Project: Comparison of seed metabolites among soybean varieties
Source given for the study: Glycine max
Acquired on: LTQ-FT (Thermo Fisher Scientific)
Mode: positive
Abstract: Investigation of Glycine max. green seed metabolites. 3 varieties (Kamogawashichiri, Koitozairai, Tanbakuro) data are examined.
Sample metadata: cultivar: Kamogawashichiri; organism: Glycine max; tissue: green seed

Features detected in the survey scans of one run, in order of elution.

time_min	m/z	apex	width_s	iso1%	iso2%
34.19	490.330	1.9e3	19	-	-
34.19	1101.530	1.6e3	50	-	-
34.19	966.053	1.3e3	24	-	-
34.19	1101.578	1.1e3	21	-	-
34.23	1307.253	5.4e3	24	-	-
34.23	785.133	4.9e3	38	-	-
34.23	784.532	4.8e3	41	-	-
34.23	785.197	3.6e3	45	-	-
34.23	966.223	2.7e3	46	47	-
34.23	966.121	2.5e3	79	-	-
34.23	773.613	2.3e3	24	-	-
34.23	1118.816	1.6e3	35	-	-
34.23	966.650	1.6e3	21	-	-
34.23	784.836	1.6e3	44	-	-
34.23	980.569	1.1e3	16	-	-
34.26	784.511	5.6e3	47	-	-
34.26	1030.968	4.7e3	44	-	-
34.26	540.947	3.1e3	16	-	-
34.26	784.329	2.4e3	42	158	-
34.26	392.366	2.2e3	33	-	-
34.26	810.371	2.2e3	47	112	-
34.26	392.467	2.1e3	42	-	-
34.26	1118.641	2.0e3	19	-	-
34.26	982.196	1.8e3	15	-	-
34.30	981.941	4.8e3	35	-	-
34.30	784.817	2.6e3	24	-	-
34.30	966.520	2.2e3	12	-	-
34.34	743.438	4.9e3	17	69	-
34.34	824.776	4.6e3	39	-	-
34.34	773.108	3.0e3	39	-	-
34.34	773.594	2.5e3	26	-	-
34.34	966.873	2.1e3	32	-	-
34.34	1101.748	2.1e3	26	-	-
34.34	980.592	1.9e3	42	-	-
34.34	772.974	1.7e3	16	-	-
34.34	715.486	1.7e3	24	-	-
34.34	715.537	1.1e3	24	-	-
34.39	963.451	5.5e3	15	-	-
34.39	980.661	5.3e3	47	70	-
34.39	784.996	4.9e3	47	-	-
34.39	910.518	4.5e3	12	-	-
34.39	784.934	4.4e3	27	-	-
34.39	1030.468	4.0e3	39	-	-
34.39	359.745	2.9e3	35	-	-
34.39	784.397	2.7e3	77	-	-
34.39	378.029	1.8e3	57	-	-
34.39	1308.251	1.7e3	19	-	-
34.39	715.592	1.6e3	32	-	-
34.39	1119.781	1.5e3	49	-	-
34.39	981.727	1.3e3	17	-	-
34.43	694.401	6.5e3	10	-	-
34.43	677.375	5.0e3	10	-	-
34.43	980.474	4.8e3	46	98	-
34.43	714.519	4.7e3	44	-	-
34.43	981.006	3.7e3	46	-	-
34.43	824.574	3.5e3	43	-	-
34.43	359.751	3.3e3	29	-	-
34.43	784.336	3.0e3	12	-	-
34.43	1133.745	2.5e3	21	-	-
34.43	785.511	1.6e3	14	-	-
34.43	391.284	1.5e3	28	-	-
34.43	810.324	1.3e3	39	-	-
34.43	714.606	1.3e3	21	-	-
34.43	625.291	1.1e3	35	-	-
34.47	609.255	3.7e3	54	-	-
34.47	1031.219	3.6e3	42	-	-
34.47	784.690	3.6e3	42	-	-
34.47	714.483	3.3e3	44	-	-
34.47	784.468	2.7e3	51	-	-
34.47	966.472	2.7e3	61	73	-
34.47	392.266	2.5e3	44	-	-
34.47	269.815	2.3e3	26	-	-
34.47	980.534	2.0e3	35	207	-
34.47	773.266	1.6e3	37	-	-
34.47	810.962	1.5e3	19	-	-
34.47	967.001	1.3e3	14	-	-
34.51	1306.918	5.5e3	17	-	-
34.51	745.503	4.4e3	38	-	-
34.51	235.177	2.8e3	119	-	-
34.51	966.726	2.4e3	41	-	-
34.51	784.311	2.1e3	48	-	-
34.51	609.267	2.0e3	58	-	-
34.51	773.689	1.9e3	21	-	-
34.54	1140.658	4.5e3	42	-	-
34.54	772.958	2.6e3	27	68	-
34.54	715.506	2.4e3	9	-	-
34.54	392.366	2.3e3	48	-	-
34.54	810.441	2.1e3	49	-	-
34.54	980.815	2.1e3	33	178	-
34.54	1118.628	1.9e3	16	56	-
34.54	1102.586	1.9e3	37	-	-
34.58	785.956	3.5e3	46	-	-
34.58	969.454	3.2e3	24	-	-
34.58	980.407	2.9e3	31	-	-
34.58	784.268	2.0e3	57	-	-
34.58	980.558	2.0e3	34	-	-
34.61	376.029	3.9e3	727	-	-
34.61	308.165	2.1e3	12	-	-
34.65	1211.315	5.2e3	20	126	-
34.65	1197.054	3.7e3	12	-	-
34.65	540.612	2.9e3	46	-	-
34.65	1153.548	2.7e3	12	-	-
34.68	924.619	6.1e3	12	30	-
34.68	307.838	6.0e3	16	42	-
34.68	307.824	5.8e3	14	38	-
34.68	308.169	4.6e3	6	-	-
34.68	1142.551	4.4e3	8	-	-
34.68	307.821	4.4e3	12	50	-
34.68	461.781	4.0e3	12	-	-
34.68	923.250	4.0e3	16	58	-
34.68	461.787	3.2e3	8	-	-
34.68	923.225	2.8e3	20	70	-
34.68	924.310	2.6e3	18	150	-
34.68	923.140	2.6e3	18	57	-
34.68	376.019	2.1e3	33	-	-
34.68	1102.618	2.0e3	34	-	-
34.68	307.816	1.8e3	14	-	-
34.68	923.858	1.4e3	10	-	-
34.71	461.716	6.8e3	16	49	-
34.71	461.760	5.8e3	12	-	-
34.71	461.730	5.7e3	10	46	-
34.71	1211.065	5.2e3	20	110	-
34.71	461.709	5.1e3	14	53	-
34.71	461.774	4.9e3	12	42	-
34.71	461.723	4.5e3	16	58	-
34.71	307.831	4.1e3	8	-	-
34.71	462.224	3.3e3	12	-	-
34.71	1142.750	3.3e3	14	-	-
34.71	307.842	2.6e3	12	-	-
34.71	1153.752	2.6e3	16	-	-
34.71	230.876	2.3e3	8	-	-
34.71	230.872	2.2e3	10	-	-
34.71	307.840	2.2e3	12	-	-
34.71	923.796	1.8e3	10	-	-
34.71	230.870	1.6e3	8	-	-
34.71	924.034	1.3e3	22	-	-
34.74	1153.953	4.5e3	12	-	-
34.74	307.828	2.2e3	18	-	-
34.74	307.813	1.4e3	14	-	-
34.74	924.118	1.2e3	14	-	-
34.74	461.793	1.0e3	10	-	-
34.77	376.024	2.2e3	278	-	-
34.77	461.689	1.9e3	12	-	-
34.77	773.323	1.7e3	32	-	-
34.77	392.477	1.4e3	31	-	-
34.77	379.033	1.1e3	20	-	-
34.81	378.015	2.5e3	33	-	-
34.81	380.040	1.8e3	89	-	-
34.84	785.755	6.2e3	19	-	-
34.84	1494.561	3.0e3	124	-	-
34.84	1009.435	2.6e3	10	-	-
34.84	235.173	2.2e3	69	-	-
34.84	773.267	2.1e3	34	-	-
34.84	966.862	1.5e3	12	-	-
34.87	1307.586	2.1e3	39	-	-
34.87	980.847	1.7e3	28	-	-
34.87	461.759	1.0e3	16	-	-
34.91	1039.547	6.1e3	9	66	-
34.91	773.087	2.0e3	63	99	-
34.91	980.595	1.9e3	36	-	-
34.91	980.559	1.8e3	25	-	-
34.91	785.579	1.7e3	43	-	-
34.91	610.309	1.2e3	31	-	-
34.95	784.797	4.3e3	32	-	-
34.95	714.573	3.9e3	35	-	-
34.95	784.596	3.7e3	41	-	-
34.95	773.509	3.2e3	49	-	-
34.95	1287.911	2.6e3	21	-	-
34.95	773.776	2.0e3	110	-	-
34.95	810.349	1.9e3	37	-	-
34.95	980.840	1.8e3	24	-	-
34.95	304.641	1.7e3	61	-	-
34.95	967.223	1.4e3	15	-	-
34.95	376.011	1.3e3	21	-	-
34.95	785.270	1.2e3	26	-	-
34.99	540.946	3.8e3	31	-	-
34.99	773.375	3.3e3	35	-	-
34.99	773.333	3.2e3	19	-	-
34.99	810.441	2.4e3	54	-	-
34.99	785.314	2.0e3	38	-	-
34.99	966.589	1.8e3	19	-	-
34.99	810.392	1.8e3	17	-	-
34.99	785.069	1.7e3	52	127	-
34.99	773.066	1.7e3	35	-	-
34.99	784.617	1.7e3	68	-	-
34.99	810.963	1.6e3	17	-	-
34.99	980.533	1.5e3	30	-	-
34.99	1139.702	1.5e3	29	-	-
34.99	715.539	1.4e3	23	-	-
35.03	784.535	3.8e3	38	-	-
35.03	980.755	3.1e3	39	-	-
35.03	966.622	2.6e3	31	-	-
35.03	966.250	2.3e3	18	-	-
35.03	476.285	2.3e3	15	-	-
35.03	269.813	2.2e3	14	-	-
35.03	772.907	1.9e3	28	-	-
35.03	784.871	1.8e3	41	-	-
35.03	980.809	1.6e3	26	-	-
35.03	610.259	1.4e3	24	-	-
35.03	966.875	1.3e3	26	-	-
